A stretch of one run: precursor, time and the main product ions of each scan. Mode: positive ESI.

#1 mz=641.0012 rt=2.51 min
ProductMz & rel. int. [%] \\
205.1244 & 16 \\
322.0016 & 17 \\
360.0880 & 15 \\
393.9743 & 20 \\
432.9304 & 17 \\
449.0856 & 17 \\
508.4438 & 15 \\
602.0248 & 30 \\
603.0337 & 23 \\
641.0106 & 100 \\

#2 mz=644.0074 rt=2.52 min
ProductMz & rel. int. [%] \\
145.0813 & 11 \\
245.9431 & 10 \\
371.9726 & 11 \\
475.1224 & 9 \\
509.0172 & 9 \\
517.9998 & 9 \\
582.0150 & 16 \\
602.0142 & 15 \\
641.0085 & 18 \\
644.0101 & 100 \\

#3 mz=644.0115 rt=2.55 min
ProductMz & rel. int. [%] \\
288.9360 & 6 \\
454.0685 & 5 \\
454.4067 & 5 \\
528.0984 & 5 \\
559.1288 & 5 \\
602.0363 & 12 \\
640.9973 & 15 \\
641.1512 & 5 \\
641.5045 & 14 \\
644.0089 & 100 \\

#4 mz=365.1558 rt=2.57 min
ProductMz & rel. int. [%] \\
168.0258 & 4 \\
182.0818 & 4 \\
266.0804 & 4 \\
289.7827 & 4 \\
304.8831 & 4 \\
305.1588 & 5 \\
317.0718 & 4 \\
334.9937 & 5 \\
363.1638 & 96 \\
365.1593 & 100 \\

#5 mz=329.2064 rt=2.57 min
ProductMz & rel. int. [%] \\
87.0426 & 4 \\
89.0594 & 100 \\
90.0616 & 5 \\
133.0851 & 81 \\
134.0908 & 6 \\
175.0927 & 5 \\
177.1147 & 27 \\
221.1391 & 4 \\
239.1448 & 7 \\
327.1991 & 78 \\

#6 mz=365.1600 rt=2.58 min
ProductMz & rel. int. [%] \\
245.8240 & 1 \\
286.2300 & 1 \\
305.1578 & 6 \\
363.1199 & 4 \\
363.1614 & 100 \\
365.1572 & 14 \\

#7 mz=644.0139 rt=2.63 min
ProductMz & rel. int. [%] \\
279.0236 & 10 \\
435.7542 & 8 \\
478.2301 & 11 \\
512.8290 & 11 \\
560.4908 & 9 \\
602.0193 & 22 \\
622.0279 & 9 \\
637.9531 & 8 \\
641.0003 & 50 \\
644.0139 & 100 \\

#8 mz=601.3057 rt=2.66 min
ProductMz & rel. int. [%] \\
209.0934 & 8 \\
363.1323 & 7 \\
429.1203 & 7 \\
465.4235 & 8 \\
485.5533 & 9 \\
558.2805 & 9 \\
583.5954 & 7 \\
599.1761 & 7 \\
599.2222 & 16 \\
601.3060 & 100 \\

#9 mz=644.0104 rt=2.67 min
ProductMz & rel. int. [%] \\
153.0897 & 6 \\
186.9665 & 5 \\
245.9369 & 10 \\
365.8421 & 6 \\
601.5629 & 8 \\
602.0273 & 18 \\
617.9647 & 7 \\
641.0082 & 58 \\
641.5052 & 14 \\
644.0144 & 100 \\

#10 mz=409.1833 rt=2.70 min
ProductMz & rel. int. [%] \\
305.1371 & 5 \\
323.2014 & 5 \\
337.1999 & 4 \\
343.1392 & 4 \\
349.1805 & 5 \\
363.9426 & 4 \\
364.1847 & 4 \\
375.7537 & 6 \\
407.1872 & 62 \\
409.1835 & 100 \\

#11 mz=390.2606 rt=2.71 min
ProductMz & rel. int. [%] \\
89.0591 & 42 \\
133.0852 & 49 \\
177.1119 & 27 \\
221.1376 & 6 \\
265.1665 & 3 \\
283.1760 & 4 \\
371.2270 & 100 \\
372.2292 & 25 \\
373.2325 & 7 \\
388.2549 & 19 \\

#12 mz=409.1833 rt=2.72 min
ProductMz & rel. int. [%] \\
349.1821 & 13 \\
350.1819 & 1 \\
407.1157 & 1 \\
407.1880 & 100 \\
409.1879 & 13 \\

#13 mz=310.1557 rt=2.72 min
ProductMz & rel. int. [%] \\
178.0985 & 7 \\
183.0738 & 7 \\
184.0764 & 9 \\
186.0912 & 32 \\
192.0392 & 6 \\
198.0924 & 13 \\
200.1051 & 45 \\
201.1084 & 19 \\
228.1072 & 11 \\
310.1571 & 100 \\

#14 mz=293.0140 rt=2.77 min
ProductMz & rel. int. [%] \\
86.8823 & 7 \\
87.0443 & 6 \\
161.1393 & 6 \\
200.1023 & 7 \\
206.0526 & 6 \\
218.9949 & 6 \\
273.1860 & 8 \\
291.0780 & 6 \\
291.1370 & 7 \\
293.0130 & 100 \\

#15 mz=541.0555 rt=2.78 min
ProductMz & rel. int. [%] \\
108.0440 & 4 \\
116.0260 & 2 \\
156.0109 & 49 \\
157.0128 & 6 \\
158.0034 & 2 \\
269.1334 & 2 \\
271.0309 & 100 \\
272.0345 & 14 \\
273.0259 & 7 \\

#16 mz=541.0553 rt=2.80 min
ProductMz & rel. int. [%] \\
108.0422 & 5 \\
116.0274 & 3 \\
156.0110 & 65 \\
158.0092 & 3 \\
269.1382 & 2 \\
271.0316 & 100 \\
271.7701 & 3 \\
272.0334 & 13 \\
273.0289 & 5 \\
316.1348 & 2 \\

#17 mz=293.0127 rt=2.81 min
ProductMz & rel. int. [%] \\
84.0789 & 8 \\
85.0653 & 8 \\
124.0248 & 8 \\
147.0474 & 7 \\
193.1368 & 10 \\
216.0584 & 6 \\
231.9690 & 6 \\
291.1439 & 8 \\
291.2033 & 8 \\
293.0124 & 100 \\

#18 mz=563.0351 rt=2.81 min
ProductMz & rel. int. [%] \\
249.2240 & 11 \\
293.0138 & 100 \\
294.0055 & 8 \\
295.0051 & 13 \\
302.0927 & 8 \\
351.1597 & 10 \\
368.0072 & 6 \\
474.4836 & 8 \\
494.0329 & 12 \\
561.1308 & 7 \\

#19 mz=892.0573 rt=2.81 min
ProductMz & rel. int. [%] \\
156.0119 & 27 \\
271.0313 & 58 \\
272.0329 & 11 \\
475.9987 & 4 \\
540.0079 & 9 \\
558.0087 & 4 \\
622.0288 & 100 \\
623.0389 & 19 \\
624.0345 & 5 \\
654.8113 & 6 \\

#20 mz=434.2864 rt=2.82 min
ProductMz & rel. int. [%] \\
89.0589 & 43 \\
133.0854 & 44 \\
134.0892 & 4 \\
177.1125 & 21 \\
221.1369 & 10 \\
327.1988 & 4 \\
371.2301 & 5 \\
415.2533 & 100 \\
416.2560 & 23 \\
432.2809 & 36 \\

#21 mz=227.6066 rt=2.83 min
ProductMz & rel. int. [%] \\
145.0197 & 27 \\
162.0620 & 19 \\
163.0291 & 24 \\
183.0800 & 47 \\
189.0477 & 24 \\
205.0937 & 100 \\
206.0968 & 19 \\
207.0504 & 25 \\
207.0918 & 20 \\
210.1598 & 23 \\

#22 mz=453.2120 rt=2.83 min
ProductMz & rel. int. [%] \\
393.2096 & 15 \\
451.2146 & 100 \\
453.2119 & 19 \\

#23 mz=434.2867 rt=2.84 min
ProductMz & rel. int. [%] \\
89.0591 & 36 \\
133.0857 & 36 \\
134.0882 & 3 \\
177.1109 & 17 \\
221.1354 & 6 \\
265.1646 & 5 \\
415.2535 & 100 \\
416.2581 & 28 \\
417.2560 & 5 \\
432.2808 & 29 \\

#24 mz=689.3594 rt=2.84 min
ProductMz & rel. int. [%] \\
166.0373 & 5 \\
313.0765 & 5 \\
366.0926 & 5 \\
395.9772 & 5 \\
490.9762 & 6 \\
540.0103 & 6 \\
574.9187 & 5 \\
622.0409 & 8 \\
669.0943 & 4 \\
689.3549 & 100 \\

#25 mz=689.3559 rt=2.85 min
ProductMz & rel. int. [%] \\
177.0170 & 6 \\
203.0640 & 5 \\
213.0981 & 6 \\
372.6850 & 9 \\
481.0747 & 6 \\
540.0076 & 6 \\
544.9845 & 6 \\
602.0220 & 13 \\
622.0182 & 9 \\
689.3595 & 100 \\

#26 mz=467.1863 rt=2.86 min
ProductMz & rel. int. [%] \\
182.0870 & 2 \\
307.9985 & 2 \\
349.1809 & 3 \\
363.1576 & 2 \\
393.1970 & 2 \\
407.1880 & 16 \\
408.1840 & 4 \\
409.1958 & 2 \\
465.1428 & 2 \\
465.1932 & 100 \\

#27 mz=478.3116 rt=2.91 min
ProductMz & rel. int. [%] \\
89.0591 & 42 \\
133.0854 & 46 \\
134.0891 & 4 \\
177.1111 & 25 \\
221.1406 & 8 \\
459.2789 & 100 \\
460.2816 & 21 \\
461.2860 & 6 \\
476.3071 & 57 \\
478.3106 & 4 \\

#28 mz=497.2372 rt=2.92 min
ProductMz & rel. int. [%] \\
87.0833 & 4 \\
89.0570 & 3 \\
204.1197 & 3 \\
240.0017 & 3 \\
305.0959 & 3 \\
361.7174 & 3 \\
414.4164 & 3 \\
425.9417 & 3 \\
495.2412 & 29 \\
497.2378 & 100 \\

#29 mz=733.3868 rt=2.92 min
ProductMz & rel. int. [%] \\
113.0631 & 8 \\
231.0536 & 6 \\
281.0521 & 7 \\
356.0253 & 6 \\
484.0492 & 6 \\
513.2131 & 12 \\
519.5031 & 7 \\
540.2817 & 7 \\
668.2857 & 8 \\
733.3792 & 100 \\

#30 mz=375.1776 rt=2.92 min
ProductMz & rel. int. [%] \\
181.0540 & 9 \\
200.1164 & 9 \\
212.1321 & 11 \\
228.2002 & 9 \\
256.0983 & 12 \\
278.1368 & 9 \\
303.1012 & 8 \\
308.8013 & 8 \\
322.1516 & 9 \\
375.1776 & 100 \\

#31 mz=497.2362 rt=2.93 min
ProductMz & rel. int. [%] \\
437.2344 & 12 \\
438.2378 & 3 \\
495.1806 & 3 \\
495.2415 & 100 \\
497.2384 & 14 \\

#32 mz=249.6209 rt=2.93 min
ProductMz & rel. int. [%] \\
139.0491 & 33 \\
145.0191 & 28 \\
155.1155 & 28 \\
161.0680 & 53 \\
196.0817 & 28 \\
204.1379 & 38 \\
205.0960 & 41 \\
207.0542 & 44 \\
227.1046 & 100 \\
233.0657 & 41 \\

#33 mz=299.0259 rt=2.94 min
ProductMz & rel. int. [%] \\
115.0549 & 10 \\
120.0447 & 25 \\
123.1181 & 9 \\
136.0340 & 15 \\
143.0977 & 15 \\
148.0508 & 24 \\
177.1203 & 13 \\
184.0039 & 37 \\
239.0377 & 11 \\
299.0294 & 100 \\

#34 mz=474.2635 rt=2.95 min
ProductMz & rel. int. [%] \\
89.0591 & 43 \\
90.0608 & 5 \\
103.0376 & 17 \\
133.0843 & 37 \\
177.1127 & 27 \\
221.1357 & 8 \\
353.2255 & 5 \\
459.2789 & 100 \\
460.2825 & 11 \\
474.2629 & 7 \\

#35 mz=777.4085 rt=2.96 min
ProductMz & rel. int. [%] \\
219.0383 & 2 \\
290.8901 & 2 \\
401.1269 & 3 \\
434.0419 & 2 \\
459.4738 & 3 \\
534.3135 & 2 \\
684.5059 & 2 \\
691.5576 & 2 \\
746.6360 & 2 \\
777.4131 & 100 \\

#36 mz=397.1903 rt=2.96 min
ProductMz & rel. int. [%] \\
89.0599 & 9 \\
149.0397 & 10 \\
158.0959 & 9 \\
160.0544 & 13 \\
204.0940 & 8 \\
225.0837 & 9 \\
251.0812 & 9 \\
300.1331 & 11 \\
337.2092 & 9 \\
397.1926 & 100 \\

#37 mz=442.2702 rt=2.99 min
ProductMz & rel. int. [%] \\
98.0604 & 6 \\
149.0569 & 12 \\
204.1791 & 5 \\
205.1334 & 18 \\
206.1173 & 16 \\
223.1474 & 8 \\
294.2208 & 9 \\
439.0188 & 5 \\
440.0265 & 6 \\
442.2726 & 100 \\

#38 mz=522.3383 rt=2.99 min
ProductMz & rel. int. [%] \\
89.0589 & 38 \\
133.0854 & 45 \\
177.1127 & 19 \\
178.1157 & 3 \\
221.1370 & 6 \\
503.3056 & 100 \\
504.3088 & 26 \\
505.3159 & 4 \\
520.3332 & 86 \\
522.3405 & 4 \\

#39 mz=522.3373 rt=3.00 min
ProductMz & rel. int. [%] \\
89.0590 & 43 \\
133.0855 & 49 \\
177.1123 & 22 \\
221.1382 & 11 \\
265.1649 & 3 \\
503.3065 & 100 \\
504.3112 & 30 \\
505.3124 & 9 \\
520.3333 & 90 \\
522.3391 & 5 \\

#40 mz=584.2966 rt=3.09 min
ProductMz & rel. int. [%] \\
321.1240 & 2 \\
481.2589 & 4 \\
525.2881 & 60 \\
526.2907 & 11 \\
527.3012 & 3 \\
556.2974 & 3 \\
558.0178 & 4 \\
581.2274 & 2 \\
582.6436 & 2 \\
584.2964 & 100 \\

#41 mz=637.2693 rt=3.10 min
ProductMz & rel. int. [%] \\
216.9070 & 8 \\
256.9692 & 10 \\
345.0601 & 8 \\
569.3038 & 12 \\
569.3356 & 11 \\
570.2923 & 8 \\
570.3201 & 11 \\
579.2687 & 27 \\
580.2642 & 12 \\
637.2736 & 100 \\

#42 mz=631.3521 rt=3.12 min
ProductMz & rel. int. [%] \\
89.0589 & 16 \\
133.0852 & 68 \\
134.0872 & 11 \\
210.9052 & 10 \\
287.1452 & 11 \\
313.1374 & 10 \\
543.3266 & 16 \\
629.2529 & 11 \\
629.3145 & 69 \\
631.3571 & 100 \\

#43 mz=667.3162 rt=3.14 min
ProductMz & rel. int. [%] \\
229.8654 & 2 \\
275.0147 & 2 \\
319.0269 & 2 \\
353.0085 & 2 \\
469.5528 & 2 \\
586.2518 & 2 \\
609.3112 & 14 \\
610.3033 & 5 \\
623.0355 & 2 \\
667.3148 & 100 \\

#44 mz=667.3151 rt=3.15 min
ProductMz & rel. int. [%] \\
173.1335 & 2 \\
244.1336 & 2 \\
301.1191 & 1 \\
358.0630 & 1 \\
448.3967 & 1 \\
574.1186 & 2 \\
609.3068 & 13 \\
610.3206 & 3 \\
653.3564 & 2 \\
667.3168 & 100 \\

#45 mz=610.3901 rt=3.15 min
ProductMz & rel. int. [%] \\
87.0427 & 3 \\
89.0590 & 21 \\
133.0857 & 33 \\
177.1117 & 14 \\
591.3572 & 56 \\
592.3612 & 16 \\
593.3647 & 3 \\
608.3132 & 3 \\
608.3867 & 100 \\
610.3902 & 8 \\

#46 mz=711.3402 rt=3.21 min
ProductMz & rel. int. [%] \\
197.0753 & 2 \\
510.7351 & 2 \\
513.0457 & 2 \\
653.3369 & 12 \\
654.3452 & 2 \\
655.3373 & 2 \\
657.3784 & 2 \\
691.3680 & 2 \\
708.3868 & 2 \\
711.3408 & 100 \\

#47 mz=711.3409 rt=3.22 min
ProductMz & rel. int. [%] \\
451.1339 & 2 \\
547.1298 & 2 \\
633.9566 & 2 \\
653.3314 & 17 \\
654.3558 & 4 \\
683.8258 & 2 \\
707.4102 & 2 \\
708.2495 & 2 \\
708.3913 & 2 \\
711.3401 & 100 \\

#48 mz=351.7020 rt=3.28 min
ProductMz & rel. int. [%] \\
89.0589 & 100 \\
133.0844 & 56 \\
144.0781 & 91 \\
166.0912 & 60 \\
177.1109 & 42 \\
188.1016 & 23 \\
210.1173 & 19 \\
225.0849 & 9 \\
232.1286 & 29 \\
283.1743 & 13 \\

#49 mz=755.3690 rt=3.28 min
ProductMz & rel. int. [%] \\
133.0909 & 3 \\
169.0972 & 3 \\
244.1308 & 3 \\
310.1876 & 3 \\
441.2493 & 3 \\
477.1165 & 3 \\
697.3582 & 9 \\
702.4222 & 3 \\
751.4109 & 3 \\
755.3677 & 100 \\

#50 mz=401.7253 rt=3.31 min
ProductMz & rel. int. [%] \\
89.0589 & 95 \\
133.0852 & 100 \\
146.0992 & 23 \\
177.1109 & 34 \\
274.1384 & 52 \\
318.1641 & 25 \\
382.2219 & 22 \\
393.2113 & 85 \\
393.7121 & 25 \\
394.2166 & 34 \\

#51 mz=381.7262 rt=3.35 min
ProductMz & rel. int. [%] \\
89.0598 & 97 \\
133.0853 & 100 \\
144.0753 & 47 \\
166.0908 & 41 \\
177.1107 & 68 \\
188.1041 & 100 \\
210.1165 & 47 \\
221.1391 & 24 \\
263.1482 & 20 \\
373.2126 & 88 \\

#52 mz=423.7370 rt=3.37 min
ProductMz & rel. int. [%] \\
89.0590 & 71 \\
99.0412 & 30 \\
111.0434 & 50 \\
133.0856 & 100 \\
208.0995 & 30 \\
252.1305 & 47 \\
274.1375 & 37 \\
404.2362 & 33 \\
412.7545 & 37 \\
415.2221 & 64 \\

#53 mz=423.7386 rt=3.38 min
ProductMz & rel. int. [%] \\
89.0594 & 92 \\
133.0848 & 56 \\
134.1000 & 29 \\
217.1047 & 42 \\
227.1101 & 27 \\
252.1271 & 100 \\
253.1304 & 28 \\
349.1766 & 51 \\
393.2186 & 42 \\
415.2212 & 47 \\

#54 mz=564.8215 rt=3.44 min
ProductMz & rel. int. [%] \\
89.0584 & 48 \\
133.0858 & 44 \\
199.0947 & 20 \\
221.1409 & 17 \\
261.1338 & 25 \\
349.1821 & 17 \\
545.3249 & 23 \\
545.8232 & 23 \\
556.3091 & 95 \\
556.8090 & 100 \\

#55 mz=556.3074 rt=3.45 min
ProductMz & rel. int. [%] \\
89.0582 & 91 \\
133.0862 & 100 \\
177.1077 & 19 \\
305.1560 & 21 \\
349.1837 & 18 \\
393.2057 & 17 \\
437.2395 & 41 \\
545.3156 & 26 \\
545.8210 & 30 \\
556.3105 & 39 \\

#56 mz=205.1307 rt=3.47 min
ProductMz & rel. int. [%] \\
148.0847 & 5 \\
178.1149 & 25 \\
181.0013 & 8 \\
196.1258 & 6 \\
199.1032 & 6 \\
203.0915 & 8 \\
205.1325 & 100 \\

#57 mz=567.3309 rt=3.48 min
ProductMz & rel. int. [%] \\
87.0424 & 22 \\
89.0591 & 70 \\
133.0853 & 100 \\
177.1123 & 42 \\
195.1215 & 19 \\
239.1479 & 17 \\
287.1488 & 18 \\
327.2033 & 18 \\
564.2965 & 35 \\
565.2896 & 18 \\

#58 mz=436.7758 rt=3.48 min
ProductMz & rel. int. [%] \\
89.0583 & 60 \\
90.0642 & 15 \\
133.0848 & 100 \\
144.0762 & 17 \\
166.0909 & 25 \\
177.1136 & 64 \\
188.1051 & 16 \\
221.1410 & 27 \\
243.1556 & 15 \\
435.2222 & 41 \\

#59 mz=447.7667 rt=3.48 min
ProductMz & rel. int. [%] \\
89.0596 & 100 \\
133.0853 & 61 \\
144.0784 & 37 \\
166.0933 & 27 \\
177.1105 & 22 \\
199.1292 & 20 \\
221.1373 & 35 \\
232.1314 & 24 \\
439.2539 & 21 \\
439.7583 & 34 \\

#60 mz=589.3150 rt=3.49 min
ProductMz & rel. int. [%] \\
89.0574 & 19 \\
133.0847 & 28 \\
177.1129 & 10 \\
578.3190 & 19 \\
578.8246 & 25 \\
579.3281 & 14 \\
586.3072 & 30 \\
586.8076 & 10 \\
587.3126 & 10 \\
589.3137 & 100 \\

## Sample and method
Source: Homo sapiens
MS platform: maXis
Study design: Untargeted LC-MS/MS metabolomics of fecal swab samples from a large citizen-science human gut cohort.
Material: feces
Extract: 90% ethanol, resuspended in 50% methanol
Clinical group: unhealthy (not otherwise specified)
Data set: AmericanGut3K dataset
